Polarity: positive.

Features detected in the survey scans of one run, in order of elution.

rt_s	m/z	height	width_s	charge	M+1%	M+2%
940	664.684	3.1e1	5	-	-	-
940	676.677	2.6e1	5	-	-	-
940	686.671	2.0e1	4	-	-	-
940	385.352	2.0e1	8	-	-	-
940	628.602	1.9e1	5	-	-	-
940	429.413	1.7e1	3	-	-	-
940	470.477	1.5e1	3	-	-	-
940	480.471	1.3e1	2	-	-	-
940	588.562	3.2e1	5	-	-	-
940	574.537	3.2e1	8	-	-	-
940	496.493	2.9e1	5	-	-	-
940	551.537	2.2e1	3	-	-	-
940	141.956	1.9e1	3	-	-	-
940	573.522	1.5e1	7	-	-	-
940	668.639	1.5e1	5	-	-	-
940	156.996	1.1e1	5	-	-	-
941	606.609	5.1e1	20	-	-	-
941	113.972	1.3e1	3	-	-	-
941	720.716	1.3e1	5	-	-	-
941	157.086	1.0e1	5	-	-	-
941	540.553	4.4e1	13	-	-	-
941	591.589	2.6e1	5	-	-	-
941	690.712	2.1e1	2	-	-	-
941	706.722	1.5e1	4	-	-	-
941	102.094	1.5e1	8	-	-	-
941	653.705	1.3e1	5	-	-	-
941	456.470	1.1e1	6	-	-	-
942	673.637	1.4e1	5	-	-	-
942	136.024	1.4e1	4	-	-	-
942	632.629	4.3e1	12	-	-	-
942	568.593	4.0e1	5	-	-	-
942	688.676	2.7e1	3	-	-	-
942	506.482	2.6e1	7	-	-	-
942	675.661	1.7e1	6	-	-	-
942	114.023	1.4e1	5	-	-	-
942	657.636	1.4e1	3	-	-	-
942	165.991	1.4e1	6	-	-	-
943	698.660	1.7e1	5	-	-	-
943	102.131	2.2e1	10	-	-	-
943	527.567	1.3e1	4	-	-	-
943	486.505	8.1e0	5	-	-	-
944	182.970	5.4e1	20	-	-	-
944	548.528	4.2e1	8	-	-	-
944	600.558	3.1e1	5	-	-	-
944	546.510	2.5e1	7	-	-	-
944	365.113	9.1e0	5	-	-	-
944	595.610	3.2e1	12	-	-	-
944	520.496	2.9e1	6	-	-	-
944	651.665	2.2e1	4	-	-	-
944	273.176	2.2e1	9	-	-	-
944	480.464	1.4e1	8	-	-	-
945	566.574	5.7e1	8	-	-	-
945	554.572	5.5e1	6	1	55	-
945	786.531	2.9e1	5	-	-	-
945	365.279	2.8e1	5	-	-	-
945	284.927	2.3e1	4	-	-	-
945	337.290	2.2e1	7	-	-	-
945	559.490	1.8e1	5	-	-	-
945	698.684	1.5e1	4	-	-	-
945	568.452	1.2e1	4	-	-	-
945	137.978	9.1e0	5	-	-	-
945	592.594	5.4e1	5	-	-	-
945	662.666	3.4e1	18	-	-	-
945	664.671	3.0e1	7	-	-	-
945	672.656	2.7e1	3	-	-	-
945	605.589	2.7e1	7	-	-	-
945	532.493	2.5e1	5	-	-	-
945	633.628	2.4e1	4	-	-	-
945	525.531	1.9e1	6	-	-	-
946	101.015	2.3e1	10	-	-	-
946	110.024	1.2e1	4	-	-	-
946	354.202	4.9e1	5	1	37	53
946	113.022	4.5e1	13	-	-	-
946	593.585	3.0e1	3	-	-	-
946	661.650	2.7e1	6	-	-	-
946	628.587	2.6e1	7	-	-	-
946	286.920	1.4e1	5	-	-	-
946	500.517	1.4e1	6	-	-	-
947	622.631	5.4e1	7	-	-	-
947	522.515	3.8e1	18	-	-	-
947	535.513	2.5e1	5	-	-	-
947	715.209	2.1e1	14	-	-	-
947	583.605	2.0e1	11	-	-	-
947	481.455	1.1e1	4	-	-	-
947	113.970	9.1e0	9	-	-	-
947	524.529	4.7e1	4	-	-	-
947	540.563	4.5e1	11	-	-	-
947	621.619	3.3e1	5	-	-	-
947	656.608	2.8e1	3	-	-	-
947	496.490	2.8e1	3	-	-	-
947	407.347	1.8e1	3	-	-	-
947	143.002	1.4e1	4	-	-	-
947	513.534	1.3e1	4	-	-	-
947	530.478	1.2e1	6	-	-	-
948	618.607	5.0e1	5	1	61	-
948	646.639	4.1e1	14	-	-	-
948	223.997	3.9e1	15	-	-	-
948	650.668	3.6e1	4	-	-	-
948	567.572	3.4e1	7	-	-	-
948	560.528	3.1e1	7	-	-	-
